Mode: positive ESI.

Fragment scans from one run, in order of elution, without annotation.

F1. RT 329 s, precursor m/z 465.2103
95.086(7)
227.130(7)
279.188(6)
385.293(100)
386.297(13)
401.166(5)
402.189(6)
417.140(6)
419.186(7)
424.177(7)
437.178(7)
440.154(13)
442.149(7)
442.194(6)
462.362(6)
463.260(9)
463.309(6)
463.360(5)

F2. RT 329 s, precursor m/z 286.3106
90.089(12)
109.099(2)
119.083(3)
155.143(3)
157.097(3)
161.134(2)
165.086(3)
177.090(2)
186.050(3)
202.995(2)
207.144(3)
211.117(2)
214.123(2)
225.166(3)
229.125(4)
230.125(3)
240.266(3)
286.311(100)

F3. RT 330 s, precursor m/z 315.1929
105.067(8)
142.071(6)
161.135(6)
165.067(7)
167.088(7)
171.075(6)
187.112(70)
188.115(14)
199.112(9)
213.123(9)
227.145(11)
269.190(11)
277.218(8)
278.224(7)
295.225(8)
296.232(8)
304.675(6)
315.196(100)

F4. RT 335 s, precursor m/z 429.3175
94.070(6)
113.098(8)
117.090(27)
161.095(18)
161.114(8)
175.133(7)
221.207(8)
225.087(7)
275.179(7)
277.173(8)
293.194(7)
385.142(7)
411.279(9)
411.327(13)
413.278(7)
427.280(8)
427.335(9)
429.320(100)

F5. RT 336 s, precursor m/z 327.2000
84.092(6)
85.099(8)
91.051(13)
93.068(6)
98.984(5)
105.069(9)
119.078(5)
125.096(7)
155.102(6)
171.011(6)
185.027(19)
199.045(13)
243.190(6)
285.156(9)
293.209(6)
309.245(6)
325.282(9)
327.200(100)

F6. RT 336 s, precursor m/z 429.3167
97.105(10)
111.077(13)
117.088(24)
141.109(11)
169.102(14)
175.134(13)
176.134(10)
225.179(10)
241.166(11)
251.174(18)
253.193(10)
285.185(13)
396.321(10)
411.273(12)
411.362(28)
426.214(12)
427.358(21)
429.321(100)

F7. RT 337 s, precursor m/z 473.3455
89.058(11)
107.086(13)
117.088(20)
133.102(15)
137.047(9)
165.069(10)
166.122(11)
177.109(12)
203.133(11)
227.173(10)
274.240(10)
327.239(11)
331.234(10)
373.200(9)
453.333(16)
455.355(13)
471.342(22)
473.340(100)

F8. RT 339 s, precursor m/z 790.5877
83.082(13)
117.090(45)
130.039(12)
171.102(18)
175.131(15)
189.120(12)
208.174(13)
273.154(14)
320.669(14)
363.300(13)
385.284(15)
435.136(13)
523.381(13)
743.337(15)
773.565(26)
787.439(14)
788.486(15)
790.596(100)

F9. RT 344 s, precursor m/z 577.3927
79.048(2)
89.056(3)
125.104(2)
171.103(2)
201.049(1)
215.181(2)
227.125(3)
257.066(2)
495.392(7)
496.389(2)
541.353(2)
542.595(2)
562.370(2)
574.310(2)
574.361(2)
574.444(2)
575.283(32)
577.393(100)

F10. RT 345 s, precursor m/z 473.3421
134.102(6)
149.134(8)
159.079(7)
163.116(5)
163.150(10)
166.116(6)
175.150(5)
209.143(6)
263.196(11)
279.213(6)
285.202(7)
313.218(5)
424.271(8)
453.344(5)
454.341(8)
457.308(7)
471.343(41)
473.346(100)

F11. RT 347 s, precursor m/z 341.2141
91.050(8)
93.068(7)
121.102(7)
145.100(8)
151.023(7)
153.126(10)
158.993(14)
159.119(14)
163.077(8)
167.057(9)
188.099(10)
210.096(9)
219.061(9)
276.128(10)
296.098(12)
308.165(11)
321.205(7)
341.218(100)

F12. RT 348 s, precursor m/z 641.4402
119.083(4)
127.112(4)
137.130(5)
145.104(4)
185.094(6)
199.110(4)
211.116(4)
241.163(7)
309.220(4)
435.344(5)
469.294(4)
561.395(100)
562.399(25)
587.333(4)
605.414(7)
623.431(20)
624.417(4)
641.438(13)

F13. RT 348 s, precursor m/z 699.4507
101.059(48)
102.073(7)
145.106(9)
159.114(8)
193.121(9)
208.138(8)
217.142(8)
227.126(13)
301.163(9)
345.239(7)
503.293(7)
532.314(8)
605.360(7)
605.425(56)
606.435(15)
680.353(11)
697.418(20)
699.441(100)

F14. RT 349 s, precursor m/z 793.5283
165.128(5)
184.077(4)
233.190(4)
311.193(3)
349.169(4)
465.242(4)
507.326(4)
691.445(3)
693.478(27)
694.485(15)
695.488(8)
773.478(4)
789.569(5)
790.410(5)
790.478(6)
790.536(6)
791.446(11)
793.530(100)

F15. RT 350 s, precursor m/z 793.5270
83.051(3)
87.040(3)
143.107(4)
227.130(4)
307.155(3)
397.226(3)
495.301(3)
607.300(4)
609.295(3)
693.475(25)
694.477(10)
695.421(3)
695.477(6)
789.456(3)
789.553(3)
791.413(5)
791.469(3)
793.529(100)

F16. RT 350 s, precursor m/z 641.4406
95.083(4)
121.063(3)
123.077(4)
137.131(7)
169.099(3)
199.108(3)
213.124(3)
435.318(5)
469.313(3)
561.396(100)
562.403(37)
563.403(8)
605.424(5)
606.415(5)
623.437(14)
624.434(4)
641.446(5)

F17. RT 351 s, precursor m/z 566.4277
86.095(29)
199.180(67)
200.180(10)
227.175(100)
228.177(26)
267.246(8)
295.238(9)
296.250(8)
309.160(8)
340.260(41)
341.259(12)
453.341(40)
454.344(24)
538.438(11)
545.351(17)
563.302(8)
564.373(9)
566.431(66)

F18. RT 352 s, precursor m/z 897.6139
99.079(4)
115.071(4)
117.088(5)
139.113(4)
155.110(6)
195.129(4)
211.114(4)
227.128(5)
249.140(6)
275.198(4)
335.236(5)
455.335(4)
877.526(4)
893.659(5)
894.557(5)
895.497(7)
895.670(6)
897.611(100)

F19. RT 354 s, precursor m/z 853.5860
187.107(1)
191.111(1)
228.128(1)
244.218(1)
249.151(1)
321.193(1)
355.213(1)
460.293(1)
684.906(1)
758.396(1)
776.570(1)
837.453(1)
849.477(2)
849.551(1)
849.640(2)
850.476(1)
850.642(2)
853.589(100)

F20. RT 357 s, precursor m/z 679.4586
91.051(5)
163.114(7)
187.114(5)
225.136(6)
227.128(5)
253.112(5)
341.216(42)
359.226(12)
379.250(5)
385.179(8)
411.236(7)
659.466(5)
676.443(11)
676.526(5)
677.377(13)
677.426(7)
677.517(8)
679.463(100)

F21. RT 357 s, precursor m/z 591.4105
85.096(5)
107.083(4)
109.061(5)
133.086(6)
141.164(8)
157.087(7)
181.125(6)
199.100(4)
275.168(4)
320.170(4)
386.750(4)
411.292(5)
429.249(4)
588.352(6)
589.358(7)
589.385(6)
589.433(5)
591.408(100)

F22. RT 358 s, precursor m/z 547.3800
106.047(9)
111.080(7)
125.093(10)
133.088(7)
141.162(9)
171.101(10)
213.116(10)
227.129(13)
232.134(5)
357.230(6)
371.243(19)
383.205(24)
388.308(34)
401.215(22)
527.321(34)
545.344(6)
545.385(5)
547.380(100)

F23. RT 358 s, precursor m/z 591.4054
89.061(3)
117.084(3)
124.111(3)
133.092(5)
141.163(9)
147.105(4)
180.143(3)
192.115(3)
239.235(3)
275.108(3)
318.167(4)
413.305(8)
513.414(3)
516.714(3)
588.321(3)
589.335(9)
589.405(7)
591.406(100)

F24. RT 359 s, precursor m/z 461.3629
85.101(4)
93.068(3)
133.087(6)
135.116(3)
153.090(20)
177.103(4)
275.275(6)
315.221(5)
379.166(4)
395.183(3)
397.179(3)
415.185(13)
415.360(8)
416.361(5)
433.190(11)
443.356(7)
459.329(100)
461.364(18)

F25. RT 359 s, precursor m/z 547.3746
89.057(5)
106.047(8)
125.094(6)
141.161(6)
161.127(5)
177.113(6)
213.117(8)
227.128(21)
357.225(10)
371.247(11)
383.203(14)
388.304(10)
401.218(13)
527.324(16)
528.318(6)
545.343(11)
545.404(7)
547.381(100)

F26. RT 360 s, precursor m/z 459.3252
85.100(14)
89.059(13)
133.084(17)
153.090(7)
155.100(6)
161.130(5)
177.112(16)
221.138(7)
232.128(5)
351.206(5)
379.159(5)
380.227(4)
397.168(5)
415.187(15)
415.364(5)
433.193(6)
457.362(10)
459.328(100)

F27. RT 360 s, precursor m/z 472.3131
83.082(47)
85.096(94)
89.057(85)
118.082(32)
133.081(64)
144.073(71)
153.090(47)
166.087(31)
177.108(45)
207.164(38)
209.139(36)
210.120(39)
285.144(33)
362.220(100)
453.325(40)
456.358(50)
457.339(34)
469.326(46)

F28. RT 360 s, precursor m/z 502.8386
89.056(43)
99.112(20)
133.084(43)
222.972(19)
277.008(26)
311.255(19)
373.217(22)
380.163(22)
397.163(32)
415.179(100)
416.186(24)
417.155(19)
424.252(22)
433.195(73)
438.198(28)
456.202(62)
501.286(22)
501.333(19)

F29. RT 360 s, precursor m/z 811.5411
85.063(1)
89.059(1)
141.165(1)
213.111(1)
231.129(1)
313.272(1)
393.257(1)
509.328(1)
592.362(1)
790.561(1)
791.556(1)
807.423(1)
807.594(5)
808.434(1)
808.587(5)
809.429(2)
809.520(2)
811.541(100)

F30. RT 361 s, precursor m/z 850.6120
89.058(15)
115.079(7)
133.085(17)
134.083(7)
141.165(8)
177.101(7)
211.135(5)
237.227(5)
249.106(5)
436.292(5)
649.402(6)
669.398(6)
833.597(5)
834.589(7)
847.473(13)
848.487(7)
848.617(7)
850.613(100)

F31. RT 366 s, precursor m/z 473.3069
135.116(3)
157.117(4)
159.121(4)
161.064(3)
173.137(3)
239.087(4)
260.132(3)
342.182(3)
383.277(3)
396.331(3)
409.323(3)
411.293(3)
415.302(5)
437.305(3)
471.240(12)
471.313(3)
471.344(7)
473.308(100)

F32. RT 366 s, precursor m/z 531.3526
125.094(5)
127.108(7)
171.099(9)
189.114(6)
227.127(10)
245.143(8)
343.250(25)
344.247(7)
369.228(10)
371.243(26)
372.245(7)
387.235(15)
388.244(7)
513.344(41)
529.262(5)
529.319(7)
529.347(10)
531.350(100)

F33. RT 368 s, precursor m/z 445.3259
87.042(10)
108.084(10)
115.073(6)
117.089(22)
118.094(6)
125.091(3)
137.104(5)
166.126(3)
175.134(11)
325.291(3)
369.301(10)
399.323(5)
425.317(5)
426.340(3)
443.298(100)
443.352(7)
445.331(5)

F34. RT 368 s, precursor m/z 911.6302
117.088(1)
175.133(1)
193.122(1)
234.179(1)
430.275(1)
445.265(1)
511.295(1)
521.319(1)
896.372(1)
907.599(1)
907.672(3)
908.509(2)
908.604(1)
909.457(1)
909.505(1)
909.551(1)
909.597(2)
911.631(100)

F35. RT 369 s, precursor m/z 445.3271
108.085(15)
117.089(50)
118.089(6)
137.108(14)
146.112(10)
151.100(6)
157.123(8)
175.130(42)
179.166(6)
194.164(7)
233.173(15)
253.179(9)
369.296(7)
411.311(7)
425.342(7)
427.354(7)
443.299(100)
443.352(19)

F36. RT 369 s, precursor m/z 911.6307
171.104(1)
175.132(1)
227.126(1)
308.196(1)
373.206(1)
385.272(1)
519.362(1)
562.339(1)
613.286(1)
651.394(1)
897.535(1)
907.525(2)
907.684(2)
908.544(1)
908.688(2)
909.479(1)
909.547(2)
911.632(100)

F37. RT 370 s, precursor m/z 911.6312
99.042(1)
117.091(1)
118.091(1)
145.062(1)
175.134(1)
227.123(1)
337.174(1)
349.254(1)
443.187(1)
471.231(1)
907.559(1)
907.681(2)
908.498(1)
908.530(1)
908.692(2)
909.530(3)
909.670(1)
911.631(100)

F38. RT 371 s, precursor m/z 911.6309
117.086(1)
155.067(1)
175.133(1)
233.171(1)
245.134(1)
369.297(1)
465.319(1)
569.341(1)
752.465(1)
890.660(1)
907.533(1)
907.682(4)
908.566(1)
908.679(3)
909.457(1)
909.528(1)
909.594(1)
911.632(100)

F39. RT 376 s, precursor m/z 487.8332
85.099(64)
87.041(16)
89.057(100)
99.116(21)
117.089(23)
133.085(35)
141.162(83)
155.099(20)
166.091(21)
171.090(19)
210.120(22)
227.121(16)
291.242(21)
351.199(25)
359.203(22)
391.338(43)
471.348(36)
485.349(49)

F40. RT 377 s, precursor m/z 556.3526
87.041(2)
89.058(8)
117.091(3)
133.084(7)
177.110(9)
188.101(4)
199.127(3)
221.144(4)
232.132(3)
243.152(2)
479.395(2)
539.427(2)
545.356(5)
545.862(3)
553.343(7)
553.873(12)
554.369(9)
556.351(100)

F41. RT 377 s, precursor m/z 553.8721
80.050(10)
85.097(11)
89.058(59)
117.090(14)
133.086(44)
155.096(19)
177.111(31)
213.224(11)
221.137(10)
232.130(22)
254.144(13)
360.244(13)
461.265(11)
545.360(47)
545.859(24)
551.355(100)
552.354(32)
553.865(73)

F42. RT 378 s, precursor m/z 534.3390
89.058(8)
133.084(7)
166.085(3)
177.111(10)
188.103(3)
199.126(2)
210.115(3)
232.130(3)
254.142(3)
439.254(3)
457.349(6)
523.349(7)
523.854(4)
531.328(7)
531.837(6)
532.340(5)
532.374(5)
534.338(100)

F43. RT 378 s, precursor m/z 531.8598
89.057(77)
133.086(78)
166.090(49)
177.111(71)
188.103(35)
210.117(48)
221.138(39)
232.129(28)
257.249(24)
276.156(24)
333.188(23)
377.211(26)
439.251(43)
521.368(37)
523.350(79)
523.848(57)
529.359(29)
531.856(100)

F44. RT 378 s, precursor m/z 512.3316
85.099(25)
89.058(98)
133.086(100)
155.097(24)
177.111(95)
188.104(35)
199.123(34)
210.115(21)
221.140(39)
232.130(20)
254.140(18)
417.236(29)
501.337(38)
501.837(33)
509.320(48)
509.817(55)
510.321(33)
510.351(34)

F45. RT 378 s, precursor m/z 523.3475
85.099(24)
89.057(100)
133.084(69)
144.076(28)
166.088(43)
177.115(47)
188.102(39)
210.116(30)
221.136(25)
227.129(18)
232.132(21)
254.148(26)
294.215(16)
333.182(21)
377.214(19)
498.291(15)
521.320(50)
523.347(23)

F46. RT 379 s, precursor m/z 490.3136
89.058(14)
133.085(13)
144.076(3)
155.099(4)
166.089(5)
177.112(8)
188.103(3)
210.116(3)
221.138(6)
232.130(4)
254.145(3)
395.227(4)
413.324(4)
479.319(5)
487.301(12)
487.805(7)
488.309(3)
490.311(100)

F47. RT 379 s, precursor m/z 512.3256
85.098(3)
89.058(14)
133.086(11)
144.074(4)
155.100(2)
166.089(4)
177.113(10)
188.104(5)
221.141(4)
276.159(3)
417.241(5)
435.372(3)
501.335(6)
501.837(4)
509.316(15)
509.824(7)
510.337(3)
512.324(100)

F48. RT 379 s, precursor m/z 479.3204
85.099(33)
89.059(100)
133.085(70)
144.077(51)
155.102(15)
166.090(36)
169.191(12)
177.112(41)
188.104(46)
221.137(13)
232.129(34)
243.151(17)
289.164(15)
333.189(19)
377.210(11)
395.227(12)
421.244(13)
479.318(16)

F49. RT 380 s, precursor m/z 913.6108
89.058(1)
133.084(1)
177.112(1)
909.628(5)
910.625(3)
911.623(1)
913.610(100)

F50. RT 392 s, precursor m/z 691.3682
99.043(2)
177.127(2)
205.083(2)
227.127(3)
302.173(2)
401.222(2)
505.232(2)
515.800(2)
571.415(3)
611.473(7)
612.481(3)
688.414(4)
688.468(3)
688.529(4)
689.356(4)
689.431(11)
689.523(3)
691.369(100)

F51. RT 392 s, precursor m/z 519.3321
85.099(10)
89.059(5)
133.086(2)
141.165(4)
159.116(3)
175.134(2)
188.101(2)
189.093(2)
199.214(2)
277.096(3)
339.246(2)
456.342(2)
516.350(3)
516.823(4)
516.863(4)
517.269(2)
517.371(45)
519.331(100)

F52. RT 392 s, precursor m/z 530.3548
85.098(42)
118.094(46)
121.104(43)
162.119(40)
175.145(40)
177.114(39)
245.153(38)
257.190(64)
257.244(38)
323.741(49)
469.316(44)
473.348(63)
505.807(100)
509.332(57)
510.412(69)
527.316(56)
527.379(50)
528.401(65)

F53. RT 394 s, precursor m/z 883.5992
137.138(1)
177.114(1)
184.070(1)
207.157(1)
223.136(1)
428.281(1)
507.312(1)
879.529(1)
879.643(4)
880.536(1)
880.619(3)
880.679(1)
881.450(1)
881.502(1)
881.553(1)
881.607(2)
881.660(1)
883.597(100)

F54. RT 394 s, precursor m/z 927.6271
265.140(2)
295.229(2)
397.319(1)
413.178(1)
443.367(1)
473.206(2)
481.331(1)
631.415(2)
632.418(1)
853.631(1)
907.529(1)
923.559(2)
923.630(3)
923.677(4)
924.649(3)
925.535(2)
925.639(6)
927.625(100)

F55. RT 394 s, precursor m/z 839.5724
85.099(1)
117.087(1)
133.088(1)
184.074(1)
437.221(1)
508.282(1)
509.370(1)
835.480(1)
835.614(2)
835.687(1)
836.620(2)
837.468(1)
837.568(1)
837.634(1)
839.571(100)

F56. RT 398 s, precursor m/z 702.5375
83.083(3)
85.098(14)
89.058(10)
103.038(4)
117.089(5)
133.086(9)
141.163(10)
175.091(3)
177.113(10)
235.117(4)
257.243(9)
371.238(4)
411.259(6)
469.295(3)
527.351(4)
685.505(6)
700.379(4)
702.540(100)

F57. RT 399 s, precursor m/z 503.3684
79.062(8)
87.041(15)
101.093(12)
108.084(100)
109.087(13)
115.074(27)
117.090(82)
137.105(41)
157.121(14)
166.129(55)
175.132(69)
195.150(13)
204.157(8)
233.174(14)
291.217(16)
367.284(13)
425.310(13)
501.341(99)

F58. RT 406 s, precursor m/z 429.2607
89.056(5)
121.097(5)
133.099(6)
135.123(5)
149.059(5)
211.145(5)
215.143(5)
231.172(5)
310.315(5)
317.138(10)
365.323(5)
381.311(5)
409.348(5)
412.320(6)
427.283(6)
427.312(10)
427.356(14)
429.262(100)

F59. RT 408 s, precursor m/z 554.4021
99.079(18)
108.084(57)
117.090(100)
130.099(34)
161.116(18)
166.128(28)
168.121(31)
175.134(51)
195.153(18)
204.159(22)
215.145(18)
226.165(23)
233.178(38)
234.180(27)
255.230(33)
551.352(49)
551.864(18)
552.361(24)

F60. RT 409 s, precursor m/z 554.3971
81.029(43)
87.043(23)
99.080(44)
101.080(35)
115.074(29)
117.090(100)
137.103(61)
157.101(27)
166.124(35)
168.121(35)
175.132(93)
204.151(52)
233.176(62)
244.165(42)
273.177(24)
291.217(30)
551.364(44)
552.390(31)

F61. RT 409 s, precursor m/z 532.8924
99.080(19)
101.094(19)
108.086(47)
117.089(58)
118.098(10)
137.107(42)
166.128(37)
175.132(100)
195.150(16)
233.115(9)
233.174(32)
234.179(10)
309.215(9)
367.266(12)
530.350(15)
530.410(12)
531.324(14)
531.378(27)

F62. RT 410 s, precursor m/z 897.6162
141.162(1)
149.097(1)
184.065(1)
227.059(1)
253.093(1)
355.284(1)
424.314(1)
425.339(1)
688.372(1)
693.461(1)
893.556(1)
893.648(3)
894.533(1)
894.574(1)
894.661(2)
895.534(1)
895.602(2)
897.615(100)

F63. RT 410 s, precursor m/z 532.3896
87.041(18)
99.078(12)
101.095(9)
108.085(66)
115.074(15)
117.089(100)
137.107(44)
166.130(32)
175.133(90)
176.145(8)
195.150(9)
204.154(27)
233.114(10)
233.174(28)
291.210(8)
483.353(7)
529.339(8)
529.404(20)

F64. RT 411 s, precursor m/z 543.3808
81.029(21)
87.042(14)
99.076(16)
117.090(68)
175.132(56)
186.124(100)
215.141(28)
233.174(38)
273.192(13)
291.217(25)
313.190(14)
331.199(14)
389.254(38)
447.285(30)
448.288(14)
505.339(23)
506.358(13)
543.382(17)

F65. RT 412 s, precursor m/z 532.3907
79.061(11)
87.042(20)
99.077(11)
108.084(88)
115.074(25)
117.090(94)
118.095(12)
137.106(100)
146.110(7)
157.120(14)
166.128(60)
175.133(64)
195.149(21)
204.153(22)
233.114(11)
233.176(43)
291.213(9)
425.315(9)

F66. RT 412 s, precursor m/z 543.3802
81.029(37)
99.079(20)
117.090(84)
157.102(30)
157.122(13)
175.133(72)
186.124(100)
204.153(14)
206.141(13)
215.144(70)
233.174(34)
244.165(32)
273.188(23)
291.217(19)
389.249(30)
447.294(45)
505.336(43)
537.363(18)

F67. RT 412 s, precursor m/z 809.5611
184.075(1)
805.610(2)
806.510(1)
806.546(1)
806.612(1)
807.505(1)
809.562(100)

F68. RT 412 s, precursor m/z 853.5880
89.058(1)
205.125(1)
315.284(1)
455.270(1)
479.284(1)
481.367(1)
585.292(1)
659.500(1)
744.432(1)
849.549(2)
849.631(3)
850.506(1)
850.551(2)
850.661(1)
851.037(1)
851.512(2)
851.569(1)
853.589(100)

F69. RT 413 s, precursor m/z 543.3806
85.098(16)
99.081(28)
117.090(51)
133.085(16)
157.103(30)
175.132(38)
176.135(19)
186.123(100)
215.145(36)
233.173(42)
244.164(15)
254.140(14)
389.253(24)
439.252(16)
447.286(28)
448.292(14)
505.343(30)
543.388(39)

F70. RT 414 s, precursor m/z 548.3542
85.100(3)
89.057(6)
133.086(1)
177.111(1)
188.105(1)
232.131(3)
254.144(2)
289.165(2)
308.227(2)
330.239(2)
439.257(2)
537.367(7)
537.874(3)
545.349(9)
545.398(17)
545.877(4)
546.378(11)
548.353(100)

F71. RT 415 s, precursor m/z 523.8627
89.058(98)
133.085(43)
144.078(26)
177.114(23)
188.102(29)
210.112(27)
232.130(48)
254.141(41)
276.156(17)
308.227(33)
395.223(21)
417.241(25)
417.744(41)
515.350(100)
515.852(64)
521.348(23)
521.387(37)
523.857(44)

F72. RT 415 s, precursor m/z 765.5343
89.056(1)
117.087(1)
181.156(1)
221.139(1)
370.247(1)
427.285(1)
429.260(1)
435.328(1)
495.226(1)
726.367(1)
761.583(3)
762.454(1)
762.523(2)
762.589(1)
762.637(1)
763.452(4)
763.503(4)
765.534(100)

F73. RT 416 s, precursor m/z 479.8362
89.057(99)
133.085(100)
144.078(32)
155.100(33)
166.088(31)
177.113(39)
188.103(71)
210.118(43)
232.132(39)
254.146(34)
276.156(30)
362.220(20)
373.214(77)
373.713(25)
468.848(21)
471.321(70)
471.829(41)
472.833(21)

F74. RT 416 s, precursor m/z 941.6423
89.058(1)
133.084(1)
173.134(1)
177.111(1)
221.142(1)
465.332(3)
466.336(1)
495.346(1)
497.354(1)
937.588(1)
937.682(5)
938.695(2)
939.620(1)
939.674(1)
941.642(100)
